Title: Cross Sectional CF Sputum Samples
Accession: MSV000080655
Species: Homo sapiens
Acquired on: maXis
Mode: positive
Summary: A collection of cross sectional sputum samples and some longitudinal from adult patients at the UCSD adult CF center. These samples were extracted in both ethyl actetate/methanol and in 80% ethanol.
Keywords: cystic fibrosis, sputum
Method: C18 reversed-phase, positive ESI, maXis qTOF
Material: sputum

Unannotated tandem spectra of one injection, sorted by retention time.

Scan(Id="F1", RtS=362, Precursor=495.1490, peaks=[(93.069,21),(107.089,15),(110.071,50),(121.103,15),(180.086,16),(184.072,34),(260.063,14),(268.302,17),(311.255,39),(322.702,16),(351.910,19),(409.178,14),(437.191,100),(438.193,48)])

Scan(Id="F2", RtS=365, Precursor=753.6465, peaks=[(136.074,6),(184.075,8),(226.123,7),(231.118,6),(246.144,11),(286.227,6),(312.703,7),(379.153,8),(422.764,6),(437.194,100),(438.198,28),(456.296,6),(521.797,6),(749.448,6)])

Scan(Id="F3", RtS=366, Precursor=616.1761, peaks=[(120.079,4),(165.089,4),(247.007,4),(283.142,4),(325.759,4),(358.125,4),(437.194,6),(523.247,4),(557.161,33),(558.161,9),(559.175,5),(582.155,4),(614.180,14),(616.177,100)])

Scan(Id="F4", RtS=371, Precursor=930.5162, peaks=[(186.084,14),(214.169,15),(289.313,13),(341.145,15),(358.170,79),(358.229,13),(359.176,23),(437.190,18),(437.253,15),(516.305,100),(517.301,34),(518.329,20),(616.183,26),(869.003,15)])

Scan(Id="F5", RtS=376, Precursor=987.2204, peaks=[(243.799,10),(262.117,10),(327.156,11),(357.947,11),(358.170,100),(359.173,20),(437.193,11),(471.261,10),(516.316,16),(541.307,10),(575.283,10),(616.180,12),(781.145,11),(921.999,11)])

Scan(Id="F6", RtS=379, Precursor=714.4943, peaks=[(75.996,6),(166.976,5),(173.096,5),(229.980,5),(264.271,10),(265.251,7),(282.278,100),(283.279,37),(300.288,16),(301.294,5),(437.189,7),(440.205,5),(616.178,13),(617.171,7)])

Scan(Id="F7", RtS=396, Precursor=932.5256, peaks=[(146.981,2),(459.248,11),(460.247,7),(518.320,100),(518.406,3),(519.324,32),(520.328,6)])

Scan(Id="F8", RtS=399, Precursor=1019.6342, peaks=[(115.087,13),(175.034,10),(184.073,55),(186.081,11),(295.172,10),(496.339,100),(497.346,21),(518.320,36),(519.326,10),(568.262,29),(568.337,33),(569.342,22),(592.333,16),(723.532,10)])

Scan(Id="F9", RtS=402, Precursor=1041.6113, peaks=[(104.107,20),(231.884,7),(459.242,27),(460.245,10),(496.338,40),(497.337,8),(516.249,7),(518.320,100),(519.324,31),(519.420,7),(520.324,10),(546.353,24),(547.349,13),(825.380,7)])

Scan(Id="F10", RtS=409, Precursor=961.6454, peaks=[(184.073,56),(185.083,11),(339.286,27),(438.289,9),(462.295,14),(480.306,50),(481.310,14),(522.352,100),(523.359,31),(524.275,11),(524.358,7),(525.256,6),(544.329,13),(545.336,9)])

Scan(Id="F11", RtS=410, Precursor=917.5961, peaks=[(257.109,11),(284.297,16),(308.291,9),(339.289,75),(340.290,12),(364.252,11),(438.293,62),(440.312,13),(462.296,20),(480.307,100),(481.309,41),(482.360,18),(485.263,10),(544.338,23)])

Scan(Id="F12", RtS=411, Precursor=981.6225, peaks=[(104.106,9),(184.068,4),(482.344,11),(485.263,7),(486.259,9),(502.290,14),(503.294,11),(504.336,9),(505.342,6),(544.335,100),(545.342,33),(545.406,7),(546.281,5),(546.340,12)])

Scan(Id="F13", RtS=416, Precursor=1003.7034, peaks=[(104.107,20),(167.980,9),(184.072,15),(480.342,13),(481.348,9),(482.359,21),(483.359,10),(505.342,7),(522.354,100),(523.360,50),(527.271,8),(544.338,34),(545.336,10),(546.335,10)])

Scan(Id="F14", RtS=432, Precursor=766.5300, peaks=[(89.062,33),(124.077,14),(131.072,15),(133.084,18),(177.109,28),(184.074,100),(187.173,16),(194.999,15),(203.110,15),(268.911,17),(300.159,22),(336.260,17),(742.569,15),(766.534,27)])

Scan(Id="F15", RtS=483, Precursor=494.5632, peaks=[(45.045,14),(82.073,16),(83.050,12),(130.091,12),(140.071,13),(142.089,11),(144.161,11),(167.046,12),(184.074,12),(242.296,11),(287.126,13),(377.262,13),(402.239,15),(494.567,100)])

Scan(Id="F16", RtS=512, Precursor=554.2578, peaks=[(121.090,6),(133.085,5),(149.044,6),(176.067,7),(184.075,5),(203.011,6),(332.673,6),(376.232,5),(419.185,27),(420.189,7),(427.947,7),(534.309,5),(550.177,5),(554.259,100)])

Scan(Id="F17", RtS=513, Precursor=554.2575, peaks=[(97.854,10),(121.090,10),(133.089,10),(184.070,10),(201.075,10),(219.135,12),(310.303,10),(419.180,21),(419.244,11),(420.183,20),(459.183,10),(548.118,10),(551.366,12),(554.258,100)])

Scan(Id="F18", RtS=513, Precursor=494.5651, peaks=[(140.070,6),(141.067,6),(184.074,7),(203.027,6),(224.100,7),(251.044,10),(275.154,6),(307.110,9),(363.175,14),(364.179,6),(419.305,7),(424.904,6),(447.308,6),(494.565,100)])

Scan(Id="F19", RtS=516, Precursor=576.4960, peaks=[(133.062,13),(181.106,15),(218.079,13),(219.174,83),(220.174,40),(298.308,100),(299.311,34),(316.319,19),(337.108,14),(379.283,16),(401.259,13),(462.995,14),(520.437,13),(576.496,66)])

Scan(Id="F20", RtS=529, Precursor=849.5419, peaks=[(86.101,21),(146.979,67),(184.074,100),(185.077,23),(268.001,21),(318.158,21),(575.505,32),(577.514,21),(597.512,21),(598.487,26),(721.477,35),(780.558,95),(781.546,32),(806.543,25)])

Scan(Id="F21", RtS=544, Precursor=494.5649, peaks=[(85.098,2),(125.133,2),(126.104,2),(187.113,2),(195.066,2),(242.287,2),(247.764,2),(256.259,2),(270.316,2),(416.294,2),(417.110,2),(446.098,2),(492.314,2),(494.565,100)])

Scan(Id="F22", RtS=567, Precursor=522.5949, peaks=[(123.080,15),(134.011,11),(141.150,20),(184.071,24),(223.171,13),(286.941,11),(289.043,12),(291.343,14),(316.908,11),(362.169,11),(382.094,11),(447.683,13),(520.589,19),(522.595,100)])

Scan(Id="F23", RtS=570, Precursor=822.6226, peaks=[(106.054,11),(124.997,9),(125.059,10),(146.980,24),(184.074,100),(185.076,16),(206.056,9),(260.926,12),(305.980,30),(637.554,11),(697.491,9),(722.469,9),(755.540,10),(756.538,15)])

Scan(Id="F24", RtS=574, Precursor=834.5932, peaks=[(184.071,64),(207.997,19),(234.994,13),(236.236,21),(264.267,65),(282.277,15),(361.264,16),(474.468,20),(492.476,100),(493.483,25),(537.489,13),(721.461,14),(816.576,20),(830.551,17)])

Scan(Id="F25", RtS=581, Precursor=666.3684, peaks=[(223.048,11),(224.059,9),(271.207,30),(279.116,38),(335.178,13),(433.155,11),(509.180,59),(510.193,16),(565.250,11),(566.267,12),(621.310,100),(622.315,34),(623.318,12),(646.300,9)])

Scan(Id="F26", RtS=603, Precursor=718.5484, peaks=[(63.070,5),(87.940,5),(97.101,5),(142.025,6),(166.163,5),(184.073,100),(184.134,6),(185.078,15),(216.919,6),(335.256,5),(500.459,5),(577.520,10),(578.527,5),(716.546,5)])

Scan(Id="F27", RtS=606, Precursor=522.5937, peaks=[(90.977,9),(104.007,9),(135.002,9),(177.065,9),(190.001,9),(241.081,8),(251.047,9),(270.315,9),(327.288,15),(451.137,9),(491.339,9),(520.573,14),(520.623,14),(522.592,100)])

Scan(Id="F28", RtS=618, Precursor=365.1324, peaks=[(81.071,61),(107.965,74),(121.061,67),(149.095,73),(158.965,93),(168.040,100),(184.982,86),(212.146,80),(226.760,80),(235.957,91),(269.191,84),(285.300,70),(346.220,79),(349.167,57)])

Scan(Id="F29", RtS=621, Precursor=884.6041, peaks=[(104.104,9),(116.115,9),(184.882,7),(281.125,7),(283.020,8),(305.976,7),(456.695,8),(522.728,8),(654.558,8),(757.560,7),(758.542,8),(799.267,8),(825.557,7),(884.602,100)])

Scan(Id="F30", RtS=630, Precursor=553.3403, peaks=[(129.980,11),(158.961,11),(160.035,11),(176.065,10),(211.138,10),(297.318,10),(441.218,14),(441.346,10),(497.276,100),(498.287,21),(499.287,15),(550.411,11),(550.632,31),(551.626,24)])

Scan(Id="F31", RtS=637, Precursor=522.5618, peaks=[(88.077,9),(90.978,11),(119.992,8),(156.011,9),(158.960,9),(184.889,14),(270.279,15),(270.328,8),(271.273,13),(284.290,12),(380.338,9),(397.203,8),(520.580,23),(522.562,100)])

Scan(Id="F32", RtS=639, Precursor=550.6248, peaks=[(117.863,15),(150.031,16),(151.011,12),(203.072,15),(232.868,13),(285.262,12),(321.150,14),(366.954,14),(371.224,16),(493.535,12),(530.725,13),(534.556,14),(547.442,12),(550.622,100)])

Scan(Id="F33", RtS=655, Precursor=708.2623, peaks=[(107.965,6),(134.020,6),(138.908,10),(184.074,12),(333.028,6),(393.386,6),(421.030,6),(651.208,6),(667.238,100),(668.243,43),(669.237,51),(670.235,21),(685.243,14),(687.245,9)])

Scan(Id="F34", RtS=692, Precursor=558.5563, peaks=[(87.048,53),(158.964,82),(164.196,54),(176.104,68),(179.125,57),(196.867,53),(216.920,78),(226.949,100),(256.926,53),(270.966,53),(285.966,52),(352.893,70),(354.939,59),(432.860,53)])

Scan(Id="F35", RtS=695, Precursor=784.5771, peaks=[(107.969,14),(124.995,15),(146.977,25),(161.017,15),(162.993,15),(184.073,100),(185.085,16),(216.918,18),(253.074,14),(265.198,14),(578.825,14),(721.480,25),(782.561,19),(784.575,25)])

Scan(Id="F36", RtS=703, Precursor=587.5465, peaks=[(132.989,8),(135.000,7),(139.124,7),(147.006,7),(167.077,7),(189.055,8),(206.896,8),(216.925,12),(274.025,8),(278.940,7),(295.197,8),(326.198,8),(371.222,8),(587.550,100)])

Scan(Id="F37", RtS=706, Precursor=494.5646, peaks=[(89.057,20),(99.081,18),(117.070,16),(124.110,16),(148.012,17),(164.068,15),(269.136,16),(307.118,16),(334.340,17),(357.177,17),(363.162,37),(364.192,16),(422.401,16),(494.568,100)])

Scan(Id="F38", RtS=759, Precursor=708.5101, peaks=[(439.202,10),(495.264,62),(496.269,24),(497.277,9),(551.328,100),(551.402,7),(552.328,30),(553.336,13),(607.392,99),(608.393,46),(663.451,92),(663.543,6),(664.456,35),(665.461,14)])

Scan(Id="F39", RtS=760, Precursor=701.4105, peaks=[(80.948,19),(163.151,15),(184.072,48),(216.919,23),(226.948,29),(226.973,14),(233.030,15),(327.070,16),(358.949,14),(362.926,23),(403.006,14),(685.434,100),(686.442,24),(701.406,26)])

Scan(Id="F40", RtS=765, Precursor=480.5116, peaks=[(123.946,13),(176.070,12),(200.191,14),(206.891,13),(208.888,15),(216.919,24),(217.921,11),(218.916,20),(226.953,25),(233.017,12),(239.141,12),(243.164,14),(331.214,14),(480.511,100)])

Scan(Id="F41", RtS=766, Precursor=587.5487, peaks=[(90.976,13),(104.007,10),(133.979,12),(134.018,17),(135.009,14),(148.930,10),(150.930,10),(213.925,12),(215.989,11),(216.923,13),(226.952,12),(312.993,11),(320.866,12),(587.546,100)])

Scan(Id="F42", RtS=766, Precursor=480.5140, peaks=[(84.082,10),(85.088,10),(90.977,10),(111.123,12),(133.982,13),(158.968,15),(163.006,10),(176.067,11),(200.007,12),(216.923,16),(256.258,25),(343.220,11),(478.501,14),(480.511,100)])

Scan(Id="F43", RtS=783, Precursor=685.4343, peaks=[(90.977,12),(158.964,12),(196.782,12),(200.120,12),(216.921,43),(218.918,13),(226.948,42),(244.252,12),(281.841,12),(344.004,13),(358.034,13),(552.322,13),(560.224,13),(685.430,100)])

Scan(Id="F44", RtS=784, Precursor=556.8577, peaks=[(158.963,61),(162.048,52),(178.085,46),(195.966,50),(216.920,64),(218.919,77),(226.951,100),(268.816,49),(270.292,44),(293.041,54),(322.046,47),(375.084,53),(395.917,53),(509.542,77)])

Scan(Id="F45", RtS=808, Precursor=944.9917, peaks=[(166.086,23),(216.924,23),(218.121,15),(294.868,20),(304.888,16),(312.801,23),(314.184,18),(752.755,23),(805.528,20),(824.536,20),(879.478,18),(895.610,19),(940.413,20),(944.989,100)])

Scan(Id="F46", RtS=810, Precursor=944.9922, peaks=[(136.051,78),(249.089,79),(270.848,100),(294.134,71),(310.317,79),(366.129,71),(366.943,74),(466.282,64),(471.862,78),(499.188,68),(535.826,68),(687.330,69),(768.435,65),(943.214,69)])
